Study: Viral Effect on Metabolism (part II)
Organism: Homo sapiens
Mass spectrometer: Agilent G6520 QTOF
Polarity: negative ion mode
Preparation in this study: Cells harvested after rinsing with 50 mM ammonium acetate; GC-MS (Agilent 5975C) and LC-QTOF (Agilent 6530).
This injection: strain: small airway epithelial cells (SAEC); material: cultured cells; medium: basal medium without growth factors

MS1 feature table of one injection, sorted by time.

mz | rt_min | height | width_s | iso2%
365.100 | 3.25 | 1.4e3 | 29 | -
307.158 | 3.25 | 1.4e3 | 10 | -
327.248 | 3.25 | 1.1e3 | 4 | -
521.329 | 3.25 | 1.1e3 | 9 | -
180.991 | 3.26 | 3.1e3 | 47 | -
363.321 | 3.26 | 1.4e3 | 13 | -
207.200 | 3.26 | 1.2e3 | 12 | -
244.985 | 3.26 | 1.1e3 | 42 | -
242.074 | 3.26 | 1.0e3 | 27 | -
237.091 | 3.26 | 9.9e2 | 25 | -
446.224 | 3.28 | 2.0e3 | 12 | -
369.112 | 3.28 | 1.8e3 | 31 | -
365.266 | 3.30 | 1.3e3 | 7 | -
617.285 | 3.31 | 1.2e3 | 13 | -
135.971 | 3.31 | 1.1e3 | 75 | -
130.992 | 3.33 | 3.3e3 | 54 | -
201.036 | 3.33 | 1.5e3 | 29 | -
539.146 | 3.33 | 1.0e3 | 11 | -
387.113 | 3.33 | 9.9e2 | 29 | -
432.207 | 3.35 | 2.4e3 | 12 | -
313.237 | 3.35 | 1.9e3 | 12 | -
131.032 | 3.35 | 1.7e3 | 61 | -
211.065 | 3.36 | 1.6e3 | 48 | -
335.295 | 3.36 | 1.3e3 | 11 | -
355.283 | 3.38 | 3.3e3 | 9 | -
194.987 | 3.38 | 1.3e3 | 42 | -
370.281 | 3.38 | 1.2e3 | 11 | -
344.981 | 3.38 | 1.2e3 | 7 | -
357.272 | 3.38 | 1.0e3 | 7 | -
276.172 | 3.38 | 9.8e2 | 4 | -
333.279 | 3.40 | 1.6e3 | 13 | -
381.080 | 3.40 | 1.4e3 | 12 | -
494.182 | 3.41 | 3.4e3 | 20 | -
698.380 | 3.41 | 1.2e3 | 8 | -
138.020 | 3.41 | 1.2e3 | 26 | -
277.182 | 3.41 | 1.1e3 | 10 | -
329.267 | 3.43 | 3.4e3 | 7 | -
356.265 | 3.43 | 3.4e3 | 7 | -
909.546 | 3.43 | 3.1e3 | 17 | -
911.561 | 3.43 | 3.1e3 | 13 | -
271.084 | 3.43 | 2.2e3 | 44 | -
536.320 | 3.43 | 1.5e3 | 11 | -
322.166 | 3.43 | 1.3e3 | 9 | -
201.038 | 3.43 | 1.2e3 | 9 | -
275.103 | 3.43 | 1.2e3 | 27 | -
915.594 | 3.45 | 3.5e3 | 15 | 29
212.086 | 3.45 | 2.3e3 | 23 | -
170.079 | 3.45 | 1.8e3 | 17 | -
205.053 | 3.45 | 1.8e3 | 40 | -
516.160 | 3.45 | 9.8e2 | 10 | -
464.328 | 3.46 | 1.6e3 | 4 | -
534.310 | 3.46 | 1.4e3 | 13 | -
429.305 | 3.46 | 1.1e3 | 12 | -
899.589 | 3.46 | 1.0e3 | 9 | -
174.058 | 3.46 | 9.8e2 | 16 | -
299.258 | 3.48 | 2.5e3 | 17 | -
901.578 | 3.48 | 1.1e3 | 6 | -
388.815 | 3.48 | 9.9e2 | 114 | -
365.264 | 3.50 | 2.2e3 | 31 | -
325.276 | 3.50 | 1.7e3 | 12 | -
907.530 | 3.50 | 1.2e3 | 16 | -
495.333 | 3.51 | 2.1e3 | 16 | -
356.173 | 3.51 | 1.8e3 | 28 | -
870.556 | 3.51 | 1.1e3 | 15 | -
625.379 | 3.53 | 2.0e3 | 14 | -
169.066 | 3.53 | 1.7e3 | 8 | -
670.346 | 3.53 | 1.5e3 | 14 | -
373.294 | 3.53 | 1.0e3 | 13 | -
509.345 | 3.55 | 3.5e3 | 14 | -
251.095 | 3.55 | 2.7e3 | 12 | -
303.232 | 3.55 | 2.2e3 | 13 | -
477.323 | 3.55 | 1.9e3 | 11 | -
365.106 | 3.55 | 1.2e3 | 17 | -
308.191 | 3.56 | 1.8e3 | 8 | -
869.551 | 3.56 | 1.6e3 | 14 | -
422.322 | 3.56 | 1.0e3 | 11 | -
253.022 | 3.56 | 9.8e2 | 7 | -
843.537 | 3.58 | 2.2e3 | 18 | -
171.102 | 3.58 | 1.9e3 | 17 | -
308.187 | 3.58 | 1.8e3 | 14 | -
311.289 | 3.58 | 1.1e3 | 8 | -
508.294 | 3.60 | 3.3e3 | 12 | -
321.213 | 3.60 | 2.5e3 | 14 | -
881.516 | 3.60 | 1.8e3 | 19 | -
387.275 | 3.60 | 1.4e3 | 13 | -
403.305 | 3.60 | 1.4e3 | 9 | -
249.152 | 3.60 | 1.2e3 | 20 | -
817.520 | 3.61 | 1.4e3 | 12 | -
820.540 | 3.63 | 2.9e3 | 15 | -
187.098 | 3.65 | 1.2e3 | 11 | -
356.220 | 3.65 | 1.0e3 | 10 | -
855.501 | 3.66 | 2.3e3 | 17 | -
212.080 | 3.66 | 1.6e3 | 8 | -
199.078 | 3.66 | 9.9e2 | 28 | -
829.484 | 3.68 | 1.6e3 | 17 | -
796.534 | 3.68 | 1.3e3 | 15 | -
277.217 | 3.70 | 1.6e3 | 13 | -
791.507 | 3.70 | 1.3e3 | 13 | -
267.232 | 3.71 | 2.7e3 | 15 | -
273.105 | 3.71 | 1.3e3 | 22 | -
974.592 | 3.71 | 1.0e3 | 16 | -
337.233 | 3.73 | 2.3e3 | 40 | -
467.303 | 3.73 | 2.3e3 | 13 | -
972.578 | 3.73 | 9.9e2 | 15 | -
597.338 | 3.75 | 1.8e3 | 14 | -
903.559 | 3.75 | 1.4e3 | 19 | -
449.294 | 3.76 | 2.0e3 | 12 | -
803.469 | 3.76 | 1.1e3 | 15 | -
329.231 | 3.76 | 1.0e3 | 8 | -
781.485 | 3.78 | 2.3e3 | 14 | -
538.306 | 3.78 | 2.3e3 | 12 | -
394.291 | 3.78 | 1.3e3 | 16 | -
394.196 | 3.78 | 1.1e3 | 13 | -
461.200 | 3.78 | 1.1e3 | 10 | -
706.993 | 3.78 | 1.1e3 | 145 | -
90.029 | 3.78 | 1.1e3 | 36 | -
901.552 | 3.78 | 1.0e3 | 16 | -
547.167 | 3.80 | 3.2e3 | 22 | -
398.117 | 3.80 | 2.9e3 | 32 | -
85.030 | 3.80 | 2.7e3 | 96 | -
400.115 | 3.80 | 2.3e3 | 33 | -
115.076 | 3.80 | 2.2e3 | 104 | -
121.031 | 3.80 | 2.0e3 | 102 | -
272.109 | 3.80 | 1.7e3 | 22 | -
181.066 | 3.81 | 2.9e3 | 29 | -
251.201 | 3.81 | 2.4e3 | 16 | -
700.357 | 3.81 | 1.8e3 | 17 | -
356.225 | 3.81 | 1.1e3 | 12 | -
511.297 | 3.83 | 2.4e3 | 17 | -
107.035 | 3.83 | 2.1e3 | 31 | -
95.014 | 3.83 | 1.7e3 | 37 | -
361.006 | 3.83 | 1.2e3 | 34 | -
433.290 | 3.83 | 1.1e3 | 5 | -
149.045 | 3.85 | 2.8e3 | 27 | -
184.059 | 3.85 | 2.0e3 | 35 | -
293.182 | 3.85 | 1.7e3 | 26 | -
265.037 | 3.85 | 1.7e3 | 19 | -
539.310 | 3.85 | 1.0e3 | 12 | -
531.169 | 3.85 | 1.0e3 | 35 | -
131.034 | 3.86 | 3.4e3 | 30 | -
311.156 | 3.86 | 2.8e3 | 10 | -
533.287 | 3.86 | 2.4e3 | 18 | -
318.121 | 3.86 | 1.3e3 | 16 | -
125.020 | 3.86 | 1.3e3 | 36 | -
413.128 | 3.88 | 2.3e3 | 37 | -
70.067 | 3.88 | 2.1e3 | 60 | -
205.053 | 3.88 | 1.7e3 | 82 | -
214.050 | 3.88 | 1.4e3 | 42 | -
87.010 | 3.88 | 1.1e3 | 29 | -
282.033 | 3.88 | 1.1e3 | 31 | -
851.523 | 3.88 | 9.6e2 | 20 | -
531.270 | 3.90 | 1.4e3 | 18 | -
218.035 | 3.90 | 9.9e2 | 34 | -
344.148 | 3.91 | 1.8e3 | 11 | -
709.220 | 3.91 | 1.4e3 | 29 | -
620.238 | 3.91 | 1.2e3 | 55 | -
543.154 | 3.91 | 1.2e3 | 17 | -
114.027 | 3.91 | 1.1e3 | 37 | -
275.106 | 3.91 | 1.0e3 | 14 | -
283.030 | 3.93 | 3.6e3 | 34 | -
327.288 | 3.93 | 9.7e2 | 16 | -
311.214 | 3.95 | 1.1e3 | 9 | -
342.328 | 3.95 | 9.7e2 | 9 | -
528.161 | 3.96 | 3.0e3 | 31 | -
447.134 | 3.96 | 2.3e3 | 18 | -
212.073 | 3.96 | 1.5e3 | 17 | -
357.185 | 3.96 | 1.4e3 | 20 | -
851.404 | 3.96 | 1.2e3 | 18 | -
115.073 | 3.98 | 1.9e3 | 16 | -
700.528 | 3.98 | 1.2e3 | 56 | -
243.066 | 4.00 | 1.1e3 | 22 | -
483.271 | 4.01 | 2.7e3 | 20 | -
278.125 | 4.01 | 1.1e3 | 19 | -
323.255 | 4.03 | 1.9e3 | 10 | -
226.189 | 4.03 | 1.1e3 | 7 | -
315.253 | 4.05 | 2.1e3 | 67 | -
194.056 | 4.05 | 1.5e3 | 33 | -
482.253 | 4.05 | 1.4e3 | 7 | -
356.170 | 4.05 | 1.2e3 | 17 | -
330.078 | 4.06 | 9.9e2 | 50 | -
502.151 | 4.08 | 3.5e3 | 66 | -
174.034 | 4.08 | 1.5e3 | 10 | -
641.374 | 4.08 | 1.3e3 | 20 | -
230.985 | 4.10 | 9.7e2 | 8 | -
213.185 | 4.13 | 2.1e3 | 19 | -
337.240 | 4.15 | 2.9e3 | 32 | -
258.153 | 4.15 | 1.6e3 | 11 | -
482.263 | 4.15 | 1.2e3 | 9 | -
423.108 | 4.15 | 1.2e3 | 16 | -
127.001 | 4.16 | 1.0e3 | 12 | -
315.104 | 4.16 | 9.9e2 | 18 | -
261.062 | 4.18 | 1.1e3 | 9 | -
433.320 | 4.18 | 1.1e3 | 10 | -
152.038 | 4.20 | 1.8e3 | 15 | -
439.319 | 4.20 | 1.2e3 | 14 | -
310.134 | 4.21 | 3.3e3 | 26 | -
494.168 | 4.21 | 1.7e3 | 7 | -
209.069 | 4.23 | 3.1e3 | 113 | -
346.129 | 4.23 | 2.1e3 | 42 | -
441.334 | 4.23 | 1.0e3 | 10 | -
